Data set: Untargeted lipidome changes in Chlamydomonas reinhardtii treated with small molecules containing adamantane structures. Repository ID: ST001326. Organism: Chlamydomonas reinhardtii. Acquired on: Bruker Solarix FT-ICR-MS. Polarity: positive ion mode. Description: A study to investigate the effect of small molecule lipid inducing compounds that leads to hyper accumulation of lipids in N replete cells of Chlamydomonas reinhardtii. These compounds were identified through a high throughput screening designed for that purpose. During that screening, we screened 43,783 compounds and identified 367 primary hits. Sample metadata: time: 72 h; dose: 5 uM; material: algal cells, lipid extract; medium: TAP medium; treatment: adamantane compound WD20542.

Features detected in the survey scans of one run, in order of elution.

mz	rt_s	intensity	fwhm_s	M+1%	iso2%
820.000	1419	2.7e6	9	114	-
1482.939	1419	2.0e6	11	-	-
1639.441	1419	5.4e6	10	112	-
1944.694	1419	2.8e6	5	-	-
1087.304	1419	2.8e6	47	-	-
1620.986	1419	2.6e6	15	112	94
1872.974	1419	2.4e6	5	-	-
947.523	1419	2.4e6	12	81	-
1630.954	1419	2.4e6	11	132	87
1653.963	1419	1.9e6	9	95	98
908.444	1419	1.9e6	10	-	-
1651.004	1420	3.7e6	18	37	-
908.515	1420	3.5e6	11	39	-
1923.778	1420	3.0e6	17	-	-
947.465	1420	2.1e6	19	77	-
1790.857	1420	1.9e6	3	-	-
1172.554	1420	1.9e6	8	-	-
1089.534	1421	4.1e6	47	41	-
1647.477	1421	3.2e6	16	65	-
754.392	1421	2.0e6	11	-	-
1788.722	1421	6.4e6	7	-	-
980.500	1421	2.4e6	46	-	-
1681.060	1422	5.4e6	9	85	-
1087.479	1422	4.1e6	11	96	51
1771.084	1422	3.7e6	9	115	62
377.276	1422	2.1e6	19	49	-
1088.404	1423	2.9e6	33	-	-
1927.916	1424	4.2e6	25	-	-
893.634	1424	2.5e6	10	-	-
1812.920	1425	4.6e6	14	54	-
979.419	1425	2.5e6	43	-	-
937.458	1425	2.3e6	13	-	-
467.317	1425	6.8e6	13	53	-
978.495	1425	5.8e6	41	73	-
311.530	1425	4.1e6	13	57	-
937.533	1425	3.8e6	13	-	-
311.546	1425	3.4e6	12	45	-
1850.897	1425	2.8e6	10	-	-
311.538	1425	2.6e6	13	-	-
1635.035	1425	2.0e6	7	-	-
467.359	1426	4.1e6	13	52	-
1809.414	1426	3.0e6	15	134	97
233.656	1426	2.6e6	11	-	-
233.651	1426	2.4e6	12	-	-
311.555	1426	2.1e6	11	-	-
939.483	1426	2.0e6	23	-	-
311.583	1426	1.9e6	12	51	-
1508.954	1426	1.9e6	16	-	-
1851.164	1427	4.0e6	10	103	65
937.590	1427	3.2e6	16	-	-
939.576	1427	2.3e6	13	-	-
1811.919	1427	7.5e6	14	-	-
468.298	1427	2.3e6	13	-	-
1852.908	1427	2.3e6	9	-	-
1636.035	1427	1.9e6	11	94	53
1809.915	1428	7.4e6	15	-	-
1851.026	1428	4.4e6	10	122	66
740.523	1428	3.8e6	11	41	-
834.586	1428	3.3e6	13	43	-
1617.848	1428	2.7e6	10	48	-
1657.063	1428	2.2e6	11	97	-
840.563	1428	1.9e6	9	-	-
796.548	1429	3.2e6	8	-	-
755.519	1429	2.9e6	5	-	-
1088.306	1429	2.1e6	46	-	-
768.555	1429	2.0e6	5	-	-
1683.073	1430	8.3e6	9	89	55
978.561	1430	6.6e6	19	81	47
1936.248	1430	5.8e6	25	-	-
796.572	1430	5.0e6	11	62	-
1940.443	1430	4.5e6	17	-	-
1087.402	1430	3.8e6	33	-	-
1673.010	1430	2.6e6	8	-	-
796.506	1430	2.1e6	9	45	-
1811.650	1430	2.0e6	7	-	-
768.580	1431	8.5e6	15	53	-
970.576	1431	2.2e6	6	72	-
768.540	1431	2.0e6	6	-	-
749.511	1431	3.5e6	9	-	-
960.599	1431	2.6e6	6	-	-
964.516	1431	2.4e6	11	-	-
951.533	1431	2.2e6	21	80	48
873.521	1431	1.9e6	11	-	-
917.520	1432	6.0e6	5	-	-
442.734	1432	5.7e6	14	54	-
1769.978	1432	3.6e6	9	118	76
1671.999	1432	2.9e6	12	112	67
766.474	1433	7.9e6	10	51	33
1641.457	1433	7.6e6	13	106	70
750.508	1433	7.1e6	7	46	-
1763.988	1433	6.5e6	12	132	100
1641.722	1433	4.9e6	7	-	-
768.516	1433	3.7e6	15	50	-
578.511	1433	3.7e6	12	-	-
442.751	1433	3.5e6	12	58	-
885.317	1433	3.3e6	13	58	-
577.444	1433	2.7e6	11	-	-
1873.949	1433	2.5e6	15	66	-
458.744	1433	2.2e6	29	-	-
960.637	1433	2.0e6	7	-	-
